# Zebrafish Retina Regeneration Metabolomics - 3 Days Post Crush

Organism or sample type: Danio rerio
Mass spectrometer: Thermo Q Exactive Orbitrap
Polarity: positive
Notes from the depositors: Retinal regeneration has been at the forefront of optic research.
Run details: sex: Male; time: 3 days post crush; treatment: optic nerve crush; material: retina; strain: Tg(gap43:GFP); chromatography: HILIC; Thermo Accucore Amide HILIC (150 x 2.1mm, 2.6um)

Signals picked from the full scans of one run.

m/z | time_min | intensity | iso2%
163.133 | 0.12 | 5.3e5 | -
137.107 | 0.17 | 2.0e5 | -
163.133 | 0.20 | 5.2e5 | -
122.082 | 0.29 | 1.7e5 | -
163.133 | 0.34 | 5.1e5 | -
137.107 | 0.36 | 1.8e5 | -
137.107 | 0.45 | 2.0e5 | -
133.076 | 0.62 | 5.6e5 | -
730.540 | 0.64 | 3.0e6 | -
371.315 | 0.64 | 2.8e6 | -
663.453 | 0.64 | 1.5e6 | -
630.509 | 0.64 | 9.5e5 | -
170.056 | 0.66 | 3.5e6 | -
432.289 | 0.66 | 3.2e6 | -
149.060 | 0.66 | 3.0e6 | -
175.148 | 0.66 | 2.9e6 | -
279.159 | 0.66 | 2.8e6 | -
267.210 | 0.66 | 2.8e6 | -
322.222 | 0.66 | 2.4e6 | -
113.060 | 0.66 | 1.8e6 | -
177.054 | 0.66 | 1.6e6 | -
236.222 | 0.66 | 1.6e6 | -
358.258 | 0.66 | 1.4e6 | -
123.117 | 0.66 | 1.3e6 | -
145.101 | 0.66 | 1.2e6 | -
81.070 | 0.66 | 9.0e5 | -
338.341 | 0.67 | 3.2e6 | -
222.112 | 0.67 | 3.1e6 | -
236.113 | 0.67 | 3.1e6 | -
103.018 | 0.67 | 3.1e6 | -
159.065 | 0.67 | 3.0e6 | -
403.284 | 0.67 | 2.9e6 | -
362.196 | 0.67 | 1.9e6 | -
121.028 | 0.67 | 1.9e6 | -
229.143 | 0.67 | 1.7e6 | -
180.102 | 0.67 | 1.6e6 | -
349.273 | 0.67 | 1.6e6 | -
163.075 | 0.67 | 1.6e6 | -
225.148 | 0.67 | 1.2e6 | -
75.023 | 0.67 | 1.2e6 | -
94.061 | 0.67 | 1.1e6 | -
303.232 | 0.67 | 1.1e6 | -
369.351 | 0.67 | 1.0e6 | -
327.008 | 0.67 | 9.3e5 | -
153.127 | 0.67 | 7.3e5 | -
318.191 | 0.67 | 7.2e5 | -
319.284 | 0.67 | 7.1e5 | -
305.268 | 0.67 | 7.1e5 | -
336.310 | 0.67 | 5.7e5 | -
284.294 | 0.67 | 5.5e5 | -
301.216 | 0.67 | 5.3e5 | -
137.132 | 0.67 | 4.8e5 | -
223.096 | 0.67 | 4.7e5 | -
91.055 | 0.67 | 3.3e5 | -
69.070 | 0.67 | 3.2e5 | -
313.273 | 0.69 | 2.7e6 | -
158.154 | 0.69 | 2.4e6 | -
232.097 | 0.69 | 2.3e6 | -
173.081 | 0.69 | 2.1e6 | -
150.055 | 0.69 | 2.1e6 | -
94.066 | 0.69 | 1.8e6 | -
171.138 | 0.69 | 1.7e6 | -
77.039 | 0.69 | 1.7e6 | -
184.097 | 0.69 | 1.6e6 | -
366.321 | 0.69 | 1.3e6 | -
172.169 | 0.69 | 1.2e6 | -
164.039 | 0.69 | 1.1e6 | -
118.065 | 0.69 | 1.1e6 | -
327.232 | 0.69 | 1.1e6 | -
92.050 | 0.69 | 1.0e6 | -
213.148 | 0.69 | 9.2e5 | -
345.263 | 0.69 | 7.5e5 | -
191.164 | 0.69 | 7.5e5 | -
394.352 | 0.69 | 6.5e5 | -
253.180 | 0.69 | 6.1e5 | -
192.138 | 0.69 | 6.0e5 | -
307.105 | 0.69 | 5.6e5 | -
235.169 | 0.69 | 5.3e5 | -
380.337 | 0.69 | 5.3e5 | -
333.300 | 0.69 | 5.2e5 | -
105.070 | 0.69 | 5.0e5 | -
309.206 | 0.69 | 4.9e5 | -
128.053 | 0.69 | 4.7e5 | -
580.290 | 0.71 | 3.5e6 | -
281.138 | 0.71 | 3.4e6 | -
148.039 | 0.71 | 3.2e6 | -
211.108 | 0.71 | 3.1e6 | -
206.076 | 0.71 | 3.0e6 | -
234.116 | 0.71 | 2.9e6 | -
279.093 | 0.71 | 2.5e6 | -
359.315 | 0.71 | 2.4e6 | -
278.139 | 0.71 | 2.3e6 | -
300.289 | 0.71 | 2.1e6 | -
410.347 | 0.71 | 1.9e6 | -
437.193 | 0.71 | 1.8e6 | -
135.080 | 0.71 | 1.8e6 | -
258.206 | 0.71 | 1.8e6 | -
186.058 | 0.71 | 1.7e6 | -
390.321 | 0.71 | 1.5e6 | -
438.379 | 0.71 | 1.3e6 | -
